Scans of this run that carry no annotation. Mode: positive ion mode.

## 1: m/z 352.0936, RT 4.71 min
352.0909 : 100
342.1177 : 36
334.1038 : 6
333.1118 : 83
328.1024 : 12
319.0965 : 21
314.0859 : 10
305.0796 : 9
268.0962 : 19
90.9766 : 11

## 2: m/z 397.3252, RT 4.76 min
397.3246 : 27
380.3176 : 34
379.3138 : 100
370.0603 : 2
334.0960 : 3
316.0857 : 13
266.0182 : 2
140.0691 : 2
90.9766 : 2
80.9480 : 9

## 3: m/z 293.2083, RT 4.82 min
293.2076 : 100
260.1661 : 4
221.1182 : 7
130.1503 : 3
90.9767 : 8
80.9479 : 5
55.0549 : 4

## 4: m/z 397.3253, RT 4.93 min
397.3249 : 22
380.3169 : 35
379.3142 : 100
80.9481 : 1

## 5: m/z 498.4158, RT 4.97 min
476.4020 : 5
475.4001 : 12
391.3071 : 9
239.1134 : 19
223.1187 : 5
172.0142 : 10
171.0141 : 100
155.0191 : 17
153.0033 : 17
90.9767 : 5

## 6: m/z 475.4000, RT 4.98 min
333.3501 : 7
281.0855 : 7
244.1663 : 6
239.1128 : 11
171.0142 : 100
155.0188 : 24
153.0036 : 25
90.9767 : 10
89.0598 : 10
64.9778 : 6

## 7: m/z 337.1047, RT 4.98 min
337.1041 : 100
80.9480 : 1

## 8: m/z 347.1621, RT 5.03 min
347.1609 : 100
278.8921 : 3
261.8898 : 3
90.9767 : 15
80.9481 : 28
75.9640 : 2

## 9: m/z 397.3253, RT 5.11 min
397.3243 : 21
380.3166 : 31
379.3140 : 100
133.0877 : 2
89.0613 : 3

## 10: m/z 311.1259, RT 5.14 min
311.1255 : 91
247.0736 : 2
211.1089 : 2
155.0466 : 3
142.9386 : 100
98.9842 : 23
89.0600 : 2
81.0702 : 2
71.0860 : 2
57.0704 : 3

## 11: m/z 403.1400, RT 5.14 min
367.0578 : 4
259.1355 : 34
249.0912 : 4
247.0740 : 5
215.0694 : 4
211.9314 : 48
131.9744 : 25
131.0860 : 5
113.9638 : 100
80.9480 : 4

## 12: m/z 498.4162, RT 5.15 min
476.4019 : 4
475.4003 : 9
391.3054 : 6
239.1130 : 13
223.1180 : 5
172.0135 : 10
171.0140 : 100
155.0191 : 22
153.0034 : 18
137.0083 : 3

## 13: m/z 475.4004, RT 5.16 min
475.3998 : 16
445.9943 : 4
391.3067 : 5
239.1124 : 13
171.0141 : 100
155.0190 : 21
153.0036 : 19
133.0861 : 5
89.0600 : 6
57.0705 : 5

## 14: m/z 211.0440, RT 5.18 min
169.0806 : 9
168.0768 : 100
152.0066 : 39
151.0696 : 13
150.0663 : 28
119.9571 : 10
109.1017 : 3
105.0335 : 11
98.9841 : 7
80.9481 : 8

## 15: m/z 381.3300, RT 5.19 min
381.3297 : 100
365.3006 : 3
363.3206 : 10
251.8511 : 2
192.2239 : 2
145.0426 : 20
131.0268 : 2
129.0479 : 19
90.9767 : 7
80.9479 : 2

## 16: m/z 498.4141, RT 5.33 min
476.4021 : 5
475.3999 : 11
391.3063 : 7
239.1129 : 15
172.0138 : 10
171.0141 : 100
155.0191 : 20
153.0034 : 17
133.0860 : 6
89.0598 : 12

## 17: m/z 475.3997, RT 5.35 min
475.4005 : 10
391.3060 : 6
240.1152 : 2
239.1122 : 14
223.1184 : 6
172.0137 : 13
171.0141 : 100
155.0191 : 21
153.0035 : 16
89.0597 : 4

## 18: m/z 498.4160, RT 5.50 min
476.4024 : 5
475.3997 : 12
391.3060 : 7
239.1130 : 16
223.1182 : 5
221.1025 : 4
172.0138 : 10
171.0140 : 100
155.0191 : 20
153.0035 : 18

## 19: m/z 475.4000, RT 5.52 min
475.3987 : 13
391.3067 : 6
363.1714 : 13
307.1076 : 10
251.0467 : 7
239.1129 : 14
172.0140 : 10
171.0141 : 100
155.0192 : 20
153.0034 : 18

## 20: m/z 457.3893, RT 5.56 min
239.1135 : 10
172.0142 : 13
171.0141 : 100
155.0189 : 21
153.0033 : 18
137.0084 : 2
123.1169 : 2
117.9594 : 5
115.9641 : 13
57.0704 : 2

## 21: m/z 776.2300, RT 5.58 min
371.1013 : 27
359.0287 : 46
355.0701 : 89
299.0611 : 82
285.0092 : 61
225.0431 : 29
223.0638 : 35
167.0555 : 36
91.0574 : 100
73.0471 : 75

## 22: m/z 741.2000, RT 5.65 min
359.0288 : 30
344.9766 : 13
300.0617 : 20
299.0611 : 100
239.0950 : 21
225.0432 : 16
167.0555 : 52
149.0449 : 19
91.0574 : 60
73.0471 : 28

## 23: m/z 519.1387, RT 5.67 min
344.9766 : 17
300.0618 : 27
299.0611 : 100
283.0299 : 8
281.0503 : 11
239.0952 : 11
167.0555 : 57
149.0450 : 21
91.0574 : 36
73.0471 : 15

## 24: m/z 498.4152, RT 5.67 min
476.4020 : 6
475.3996 : 14
391.3057 : 8
239.1128 : 17
223.1183 : 4
221.1023 : 4
172.0137 : 9
171.0140 : 100
155.0191 : 20
153.0034 : 18

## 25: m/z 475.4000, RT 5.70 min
475.3990 : 12
391.3069 : 5
251.0464 : 4
239.1131 : 13
172.0144 : 13
171.0141 : 100
155.0191 : 20
153.0037 : 16
91.9282 : 3
89.0600 : 3

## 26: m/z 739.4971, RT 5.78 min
434.2979 : 26
433.2986 : 80
307.2109 : 18
281.1053 : 16
247.0112 : 18
229.0014 : 100
214.9859 : 40
213.0070 : 31
197.0112 : 18
171.0141 : 40

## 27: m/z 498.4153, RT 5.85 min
476.4014 : 4
475.3996 : 8
391.3062 : 5
239.1130 : 12
223.1181 : 3
221.1024 : 3
172.0138 : 9
171.0141 : 100
155.0191 : 21
153.0035 : 19

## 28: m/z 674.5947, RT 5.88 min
640.5588 : 7
639.5542 : 10
408.3035 : 7
407.3008 : 20
172.0141 : 9
171.0140 : 100
155.0192 : 14
153.0031 : 14
83.0859 : 3
81.0701 : 3

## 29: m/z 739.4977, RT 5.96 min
434.3007 : 30
433.2986 : 100
307.2118 : 15
267.0897 : 23
247.0118 : 19
229.0014 : 99
214.9857 : 45
213.0067 : 35
197.0114 : 18
171.0139 : 42

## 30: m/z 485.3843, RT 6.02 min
485.3842 : 100
221.1029 : 2
186.0296 : 9
185.0296 : 92
171.0141 : 39
169.0350 : 16
167.0191 : 21
155.0190 : 10
153.0036 : 8
151.0240 : 2

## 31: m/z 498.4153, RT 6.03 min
476.4024 : 7
475.3998 : 17
391.3055 : 10
239.1129 : 18
223.1181 : 5
221.1020 : 3
172.0137 : 8
171.0140 : 100
155.0191 : 19
153.0034 : 18

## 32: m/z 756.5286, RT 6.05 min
434.2995 : 39
433.2986 : 100
307.2113 : 10
267.0886 : 10
229.0011 : 63
214.9855 : 21
213.0070 : 18
197.0126 : 8
171.0138 : 11
91.9264 : 10

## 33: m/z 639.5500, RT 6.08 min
639.5545 : 5
408.3052 : 4
407.2996 : 15
202.2570 : 3
172.0142 : 10
171.0139 : 100
169.0356 : 3
155.0194 : 18
153.0033 : 16
97.1018 : 3

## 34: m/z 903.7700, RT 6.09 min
522.3619 : 39
521.3612 : 100
435.2991 : 10
434.3012 : 5
433.2986 : 5
229.0012 : 6
200.9796 : 6
69.0451 : 38
59.0497 : 4
57.0704 : 5

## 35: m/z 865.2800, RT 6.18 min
360.0286 : 10
359.0290 : 29
357.0675 : 25
356.0707 : 33
355.0697 : 70
299.0612 : 53
285.0099 : 28
167.0559 : 28
91.0574 : 100
73.0471 : 33

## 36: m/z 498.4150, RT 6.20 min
476.4028 : 6
475.4001 : 16
391.3060 : 8
239.1130 : 18
223.1182 : 5
221.1029 : 4
172.0136 : 9
171.0141 : 100
155.0191 : 19
153.0034 : 16

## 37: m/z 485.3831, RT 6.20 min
485.3843 : 91
186.0303 : 10
185.0297 : 100
172.0143 : 3
171.0142 : 42
169.0346 : 17
167.0191 : 20
155.0192 : 8
153.0037 : 7
151.0238 : 2

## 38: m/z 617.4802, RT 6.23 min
297.1000 : 13
281.1049 : 28
247.0121 : 24
232.9957 : 10
230.0009 : 21
229.0015 : 100
227.2009 : 12
214.9857 : 16
213.0062 : 28
197.0116 : 12

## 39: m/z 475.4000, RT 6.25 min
475.3973 : 13
321.3387 : 7
253.9261 : 7
239.1133 : 15
229.0014 : 7
172.0144 : 9
171.0142 : 100
155.0188 : 9
153.0033 : 8
91.9282 : 14

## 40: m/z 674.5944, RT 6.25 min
640.5582 : 6
639.5553 : 15
408.3019 : 4
407.3013 : 22
172.0141 : 11
171.0141 : 100
155.0193 : 16
153.0037 : 14
69.0702 : 3
57.0704 : 3

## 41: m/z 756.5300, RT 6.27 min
434.3002 : 36
433.2978 : 100
297.1003 : 9
267.0906 : 9
229.0017 : 62
214.9862 : 24
213.0068 : 22
197.0118 : 12
171.0145 : 10
91.9277 : 9

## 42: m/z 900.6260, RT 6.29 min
434.3015 : 35
433.2987 : 100
325.0765 : 17
254.9618 : 14
247.0116 : 9
229.0014 : 72
214.9853 : 26
213.0067 : 9
147.1197 : 28
91.0575 : 25

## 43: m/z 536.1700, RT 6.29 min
344.9764 : 14
300.0616 : 24
299.0611 : 100
282.2786 : 16
281.0504 : 11
239.0949 : 10
167.0555 : 45
149.0449 : 20
91.0574 : 21
73.0471 : 15

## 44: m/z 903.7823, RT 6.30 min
522.3616 : 33
521.3603 : 100
435.3000 : 6
434.3002 : 8
433.2980 : 3
285.0748 : 6
230.0007 : 2
229.0021 : 2
200.9794 : 13
57.0703 : 3

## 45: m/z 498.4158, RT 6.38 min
476.4027 : 7
475.3999 : 14
391.3065 : 8
239.1130 : 16
223.1182 : 5
221.1026 : 4
172.0137 : 11
171.0140 : 100
155.0191 : 19
153.0035 : 18

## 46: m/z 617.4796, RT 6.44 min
297.0989 : 13
281.1046 : 25
247.0121 : 23
232.9970 : 5
230.0018 : 21
229.0014 : 100
214.9855 : 14
213.0063 : 29
197.0120 : 19
59.0496 : 8

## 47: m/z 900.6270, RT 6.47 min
434.3003 : 25
433.2988 : 100
409.1718 : 13
325.0769 : 14
267.0897 : 14
229.0014 : 57
214.9860 : 24
213.0066 : 19
147.1199 : 19
91.0574 : 15

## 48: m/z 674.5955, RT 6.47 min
640.5591 : 7
639.5557 : 14
408.3040 : 4
407.3009 : 20
172.0141 : 9
171.0140 : 100
155.0192 : 12
153.0032 : 19
97.1014 : 3
95.0860 : 2

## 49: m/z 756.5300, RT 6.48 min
434.3028 : 37
433.2991 : 100
307.2112 : 18
283.0844 : 8
281.1056 : 8
267.0901 : 18
229.0013 : 66
214.9858 : 27
213.0062 : 10
171.0140 : 9

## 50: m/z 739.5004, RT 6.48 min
434.2997 : 33
433.2986 : 100
307.2112 : 18
281.1043 : 14
247.0120 : 17
229.0015 : 73
214.9856 : 32
213.0068 : 23
197.0114 : 16
171.0140 : 21

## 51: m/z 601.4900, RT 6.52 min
601.4856 : 31
297.1004 : 9
247.0124 : 21
232.9966 : 11
230.9795 : 8
230.0019 : 12
229.0015 : 100
214.9860 : 40
213.0068 : 31
197.0113 : 18

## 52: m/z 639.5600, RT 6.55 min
639.5620 : 4
407.3007 : 20
311.3126 : 4
310.3095 : 6
172.0138 : 4
171.0141 : 100
155.0191 : 16
153.0036 : 14
97.1013 : 3
83.0857 : 4

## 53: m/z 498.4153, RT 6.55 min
476.4010 : 6
475.4001 : 16
391.3063 : 9
239.1131 : 16
223.1183 : 4
221.1032 : 3
172.0138 : 9
171.0141 : 100
155.0192 : 20
153.0034 : 19

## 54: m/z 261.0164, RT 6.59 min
238.0011 : 30
214.9855 : 5
201.0775 : 6
195.0139 : 12
194.0112 : 100
184.9740 : 5
176.0007 : 48
171.0136 : 26
170.9964 : 21
152.9843 : 15

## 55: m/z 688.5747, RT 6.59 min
653.5388 : 8
543.8843 : 6
407.2993 : 11
323.2404 : 21
171.0141 : 100
155.0192 : 13
153.0036 : 10
95.0854 : 12
91.9255 : 8
91.0575 : 8

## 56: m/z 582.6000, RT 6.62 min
563.5520 : 4
538.5368 : 3
537.5366 : 16
310.3108 : 10
308.2948 : 3
299.3049 : 23
283.2821 : 12
282.2781 : 100
281.2943 : 28
280.2639 : 9

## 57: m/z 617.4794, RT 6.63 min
297.1012 : 20
281.1053 : 21
248.0106 : 6
247.0125 : 23
230.0024 : 20
229.0017 : 100
215.9858 : 5
214.9862 : 22
213.0070 : 27
197.0117 : 17

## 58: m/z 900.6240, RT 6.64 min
434.3018 : 32
433.2983 : 100
325.0782 : 17
281.1043 : 16
267.0882 : 8
254.9994 : 8
254.9621 : 10
229.0019 : 62
147.1200 : 30
91.0574 : 18

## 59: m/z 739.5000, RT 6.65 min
434.3025 : 32
433.2986 : 100
281.1045 : 20
267.0897 : 18
247.0112 : 17
229.0016 : 87
214.9858 : 39
213.0064 : 22
197.0117 : 18
171.0137 : 25

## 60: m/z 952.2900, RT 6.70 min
360.0280 : 41
359.0279 : 46
357.0673 : 25
356.0717 : 31
355.0688 : 67
299.0624 : 42
285.0089 : 36
167.0553 : 26
91.0575 : 100
73.0471 : 44

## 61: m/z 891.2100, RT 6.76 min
360.0285 : 29
359.0291 : 43
355.0702 : 31
299.0614 : 32
285.0101 : 22
239.0946 : 43
225.0426 : 30
167.0556 : 45
91.0574 : 100
73.0473 : 37

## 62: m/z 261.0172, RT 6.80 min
238.0010 : 34
202.9837 : 4
195.0146 : 13
194.0110 : 100
184.9744 : 4
176.0004 : 42
171.0135 : 9
170.9952 : 24
152.9845 : 14
91.9271 : 7

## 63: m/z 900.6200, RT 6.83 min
434.3002 : 24
433.2988 : 100
325.0794 : 11
281.1059 : 14
254.9628 : 14
229.0014 : 67
214.9859 : 26
213.0056 : 13
147.1202 : 22
91.0576 : 15

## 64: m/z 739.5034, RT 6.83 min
434.2998 : 38
433.2984 : 100
307.2111 : 16
283.0826 : 14
281.1042 : 21
267.0901 : 13
247.0120 : 18
229.0015 : 81
214.9858 : 23
213.0067 : 22

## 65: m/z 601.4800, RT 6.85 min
573.3706 : 7
267.0908 : 8
247.0113 : 10
232.9962 : 11
230.0028 : 11
229.0011 : 100
214.9858 : 43
213.0067 : 24
197.0123 : 8
91.9272 : 23

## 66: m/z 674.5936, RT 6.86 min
640.5571 : 2
639.5543 : 8
408.3058 : 4
407.3000 : 19
172.0141 : 10
171.0140 : 100
155.0190 : 17
153.0034 : 13
57.0704 : 3
55.0547 : 3

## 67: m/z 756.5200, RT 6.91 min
434.2992 : 30
433.2986 : 100
307.2118 : 21
281.1059 : 15
267.0900 : 19
254.9612 : 7
229.0015 : 56
214.9862 : 22
213.0067 : 19
197.0112 : 8

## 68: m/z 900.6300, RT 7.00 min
434.3009 : 28
433.2983 : 100
267.0895 : 16
254.9625 : 14
247.0119 : 18
229.0014 : 59
214.9861 : 21
213.0066 : 16
147.1202 : 21
91.0574 : 20

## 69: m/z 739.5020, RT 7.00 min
434.3001 : 27
433.2983 : 96
307.2118 : 14
281.1053 : 16
267.0896 : 21
247.0116 : 18
229.0015 : 100
214.9860 : 35
213.0072 : 28
171.0139 : 15

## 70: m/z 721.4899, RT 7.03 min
217.1984 : 20
161.1354 : 9
147.1200 : 100
133.1042 : 18
129.1094 : 12
105.0731 : 24
93.0366 : 12
91.0575 : 60
77.0421 : 12
73.0471 : 18

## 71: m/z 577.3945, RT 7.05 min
409.1712 : 25
339.0922 : 13
327.0907 : 12
325.0763 : 32
270.9933 : 25
268.9778 : 13
256.9784 : 41
255.0001 : 63
254.9624 : 100
240.9831 : 58

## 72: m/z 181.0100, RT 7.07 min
171.9778 : 4
148.9619 : 7
140.9959 : 17
139.9879 : 85
125.9723 : 6
116.9719 : 100
115.9641 : 3
114.9563 : 4
98.9613 : 9
57.9353 : 4

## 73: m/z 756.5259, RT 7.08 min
434.3027 : 40
433.2987 : 100
307.2114 : 12
283.0852 : 8
281.1052 : 13
267.0896 : 6
229.0015 : 56
214.9856 : 21
213.0067 : 22
197.0123 : 6

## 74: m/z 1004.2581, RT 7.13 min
361.0262 : 28
358.0673 : 26
357.0680 : 31
356.0703 : 19
355.0704 : 20
301.0587 : 26
287.0072 : 25
167.0555 : 26
91.0574 : 100
73.0470 : 47

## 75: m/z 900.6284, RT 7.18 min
434.3005 : 21
433.2983 : 100
281.1048 : 9
254.9606 : 14
229.0019 : 67
214.9866 : 11
213.0073 : 21
197.0111 : 9
147.1199 : 10
91.0573 : 10

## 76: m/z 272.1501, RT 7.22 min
272.1505 : 100
232.0692 : 20
231.1442 : 9
231.1244 : 25
230.1402 : 65
149.0710 : 7
148.0876 : 3
124.0869 : 4
107.0606 : 2
91.9271 : 3

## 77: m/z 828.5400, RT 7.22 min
498.6909 : 1
461.1044 : 1
202.0071 : 1
167.1020 : 2
166.0976 : 100
165.1135 : 15
165.1018 : 2
125.0707 : 5
124.0871 : 45
91.9267 : 2

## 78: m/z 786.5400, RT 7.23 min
493.3845 : 2
199.8208 : 2
191.2378 : 1
142.0797 : 2
136.9140 : 1
125.0821 : 26
125.0710 : 31
124.0870 : 100
123.0918 : 25
91.0576 : 2

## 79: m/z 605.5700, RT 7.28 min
538.5414 : 7
537.5334 : 17
300.3077 : 4
299.3049 : 30
283.2824 : 18
282.2780 : 100
281.2947 : 41
91.9276 : 1
69.0451 : 42
59.0498 : 1

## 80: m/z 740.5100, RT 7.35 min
435.3012 : 18
434.3004 : 42
433.2983 : 88
307.2114 : 27
247.0129 : 11
230.0033 : 11
229.0018 : 100
214.9865 : 29
213.0069 : 23
59.0497 : 17

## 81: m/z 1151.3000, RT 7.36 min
361.0247 : 13
359.0281 : 16
357.0675 : 39
356.0713 : 27
355.0703 : 28
300.0625 : 33
299.0607 : 44
225.0437 : 14
91.0575 : 100
73.0471 : 35

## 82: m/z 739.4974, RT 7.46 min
434.3000 : 29
433.2986 : 100
307.2111 : 25
283.0846 : 20
281.1052 : 12
229.0017 : 81
214.9860 : 22
213.0073 : 23
197.0121 : 20
59.0497 : 25

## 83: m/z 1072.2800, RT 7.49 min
429.0901 : 22
359.0280 : 40
356.0707 : 21
355.0704 : 84
299.0609 : 62
285.0092 : 64
167.0555 : 29
91.0574 : 100
73.0471 : 45
62.9821 : 21

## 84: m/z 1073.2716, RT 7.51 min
359.0285 : 46
356.0701 : 19
355.0698 : 75
299.0611 : 50
285.0097 : 44
225.0428 : 19
167.0554 : 26
91.0574 : 100
73.0471 : 36
62.9822 : 19

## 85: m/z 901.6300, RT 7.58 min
434.3007 : 41
433.2977 : 100
325.0771 : 11
230.0016 : 9
229.0009 : 63
214.9859 : 26
213.0066 : 27
197.0117 : 12
147.1202 : 27
91.0574 : 9

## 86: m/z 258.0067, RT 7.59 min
190.0200 : 21
155.9645 : 2
148.0095 : 5
147.0143 : 20
107.0604 : 4
105.0037 : 11
104.0083 : 81
90.9766 : 7
87.9771 : 100
80.9481 : 14

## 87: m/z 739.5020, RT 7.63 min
434.3004 : 32
433.2986 : 100
307.2116 : 18
281.1046 : 20
267.0891 : 19
247.0119 : 18
229.0014 : 83
214.9861 : 33
213.0069 : 25
197.0111 : 15

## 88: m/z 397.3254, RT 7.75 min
397.3247 : 48
380.3165 : 34
379.3142 : 100
321.3260 : 5
250.9405 : 2
248.9011 : 2
232.9284 : 5
220.9064 : 4
204.9328 : 1
84.9601 : 4

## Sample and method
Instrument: Q Exactive
Preparation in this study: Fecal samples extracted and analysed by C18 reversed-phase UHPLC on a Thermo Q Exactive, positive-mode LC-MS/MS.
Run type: standard
Material: standard mix
Project: ONR MouseStudy
